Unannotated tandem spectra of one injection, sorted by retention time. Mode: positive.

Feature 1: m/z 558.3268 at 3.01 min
m=70.0209 i=84 | m=126.0215 i=57 | m=166.0583 i=21 | m=167.0904 i=26 | m=171.1220 i=73 | m=195.0883 i=51 | m=199.1205 i=41 | m=263.1216 i=1000 | m=264.1248 i=179 | m=360.1808 i=876 | m=361.1841 i=229 | m=362.1872 i=28

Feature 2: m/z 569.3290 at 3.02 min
m=70.0212 i=98 | m=86.0557 i=42 | m=129.0695 i=72 | m=213.0645 i=42 | m=215.1169 i=45 | m=226.0975 i=216 | m=230.0930 i=208 | m=231.0770 i=1000 | m=232.0805 i=125 | m=243.1153 i=121 | m=339.1905 i=146 | m=356.2074 i=65 | m=468.2399 i=254 | m=469.2423 i=71

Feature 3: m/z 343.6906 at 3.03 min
m=70.0210 i=574 | m=112.0513 i=319 | m=120.0463 i=111 | m=127.0536 i=139 | m=154.0682 i=96 | m=155.0527 i=236 | m=157.0796 i=200 | m=169.0811 i=558 | m=186.1095 i=264 | m=197.0790 i=385 | m=214.1077 i=1000 | m=217.1115 i=158 | m=229.1338 i=437 | m=311.1686 i=183

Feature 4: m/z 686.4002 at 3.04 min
m=120.0461 i=38 | m=169.0811 i=62 | m=197.0794 i=74 | m=226.0971 i=39 | m=229.1341 i=142 | m=331.1481 i=49 | m=413.2217 i=63 | m=428.2065 i=79 | m=556.2847 i=43 | m=573.3125 i=120 | m=574.3156 i=41 | m=669.3734 i=129 | m=670.3753 i=55 | m=686.3998 i=1000

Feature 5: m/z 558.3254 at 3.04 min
m=70.0210 i=126 | m=136.0437 i=301 | m=155.0522 i=111 | m=171.1225 i=70 | m=183.1237 i=102 | m=217.1114 i=170 | m=235.1235 i=126 | m=244.1455 i=138 | m=263.1213 i=1000 | m=264.1248 i=198 | m=337.2109 i=180 | m=360.1808 i=895 | m=361.1839 i=212 | m=365.2080 i=106

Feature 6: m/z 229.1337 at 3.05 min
m=70.0210 i=440 | m=84.0404 i=122 | m=86.0558 i=375 | m=91.0155 i=118 | m=114.0561 i=169 | m=128.0161 i=143 | m=154.1286 i=320 | m=155.0313 i=983 | m=156.0147 i=387 | m=163.0943 i=298 | m=181.0715 i=212 | m=183.0297 i=1000 | m=185.0493 i=150 | m=201.0425 i=540

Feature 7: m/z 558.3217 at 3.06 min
m=70.0211 i=121 | m=136.0439 i=469 | m=155.0521 i=121 | m=183.1242 i=109 | m=217.1117 i=333 | m=235.1239 i=287 | m=244.1464 i=224 | m=245.1091 i=145 | m=263.1216 i=736 | m=264.1248 i=127 | m=337.2113 i=280 | m=360.1809 i=1000 | m=361.1841 i=237 | m=365.2079 i=190

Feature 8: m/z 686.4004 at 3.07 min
m=120.0464 i=51 | m=169.0811 i=68 | m=197.0794 i=78 | m=226.0976 i=56 | m=229.1339 i=142 | m=269.0897 i=55 | m=331.1484 i=79 | m=413.2224 i=59 | m=428.2066 i=133 | m=573.3140 i=136 | m=574.3156 i=47 | m=669.3721 i=146 | m=670.3766 i=58 | m=686.3998 i=1000

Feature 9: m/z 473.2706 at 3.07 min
m=70.0208 i=239 | m=120.0461 i=151 | m=127.0534 i=80 | m=155.0521 i=104 | m=169.1059 i=35 | m=183.1237 i=84 | m=217.1116 i=336 | m=218.1148 i=53 | m=229.1338 i=1000 | m=230.1368 i=160 | m=245.1087 i=76 | m=376.2130 i=52 | m=410.2421 i=49 | m=467.2690 i=30

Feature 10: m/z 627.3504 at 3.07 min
m=70.0212 i=78 | m=127.0541 i=80 | m=155.0526 i=312 | m=217.1115 i=290 | m=229.1340 i=1000 | m=230.1373 i=145 | m=245.1088 i=213 | m=286.1598 i=431 | m=287.1639 i=78 | m=337.2113 i=94 | m=383.2192 i=985 | m=384.2225 i=234 | m=530.2927 i=96 | m=627.3503 i=175

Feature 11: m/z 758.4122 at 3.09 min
m=70.0210 i=47 | m=199.0841 i=118 | m=217.1119 i=209 | m=227.0819 i=315 | m=229.0974 i=75 | m=245.1086 i=138 | m=247.1101 i=55 | m=268.1485 i=96 | m=344.1701 i=1000 | m=345.1730 i=188 | m=491.2459 i=76 | m=588.3015 i=280 | m=589.3027 i=136 | m=758.4123 i=52

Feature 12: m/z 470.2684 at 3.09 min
m=70.0210 i=170 | m=120.0463 i=63 | m=127.0533 i=85 | m=155.0524 i=144 | m=183.1235 i=69 | m=217.1116 i=218 | m=229.1339 i=1000 | m=230.1371 i=114 | m=245.1092 i=64 | m=342.1906 i=75 | m=342.6928 i=37 | m=376.2120 i=43 | m=410.2435 i=93 | m=467.2674 i=55

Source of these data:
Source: Paenibacillus
Acquired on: impact HD
Preparation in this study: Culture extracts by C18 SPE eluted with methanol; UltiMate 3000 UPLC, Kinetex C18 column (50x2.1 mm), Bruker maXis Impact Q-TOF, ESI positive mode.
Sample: medium: BHI; treatment: no additive; material: bacterial culture extract; time: 96 h
Study: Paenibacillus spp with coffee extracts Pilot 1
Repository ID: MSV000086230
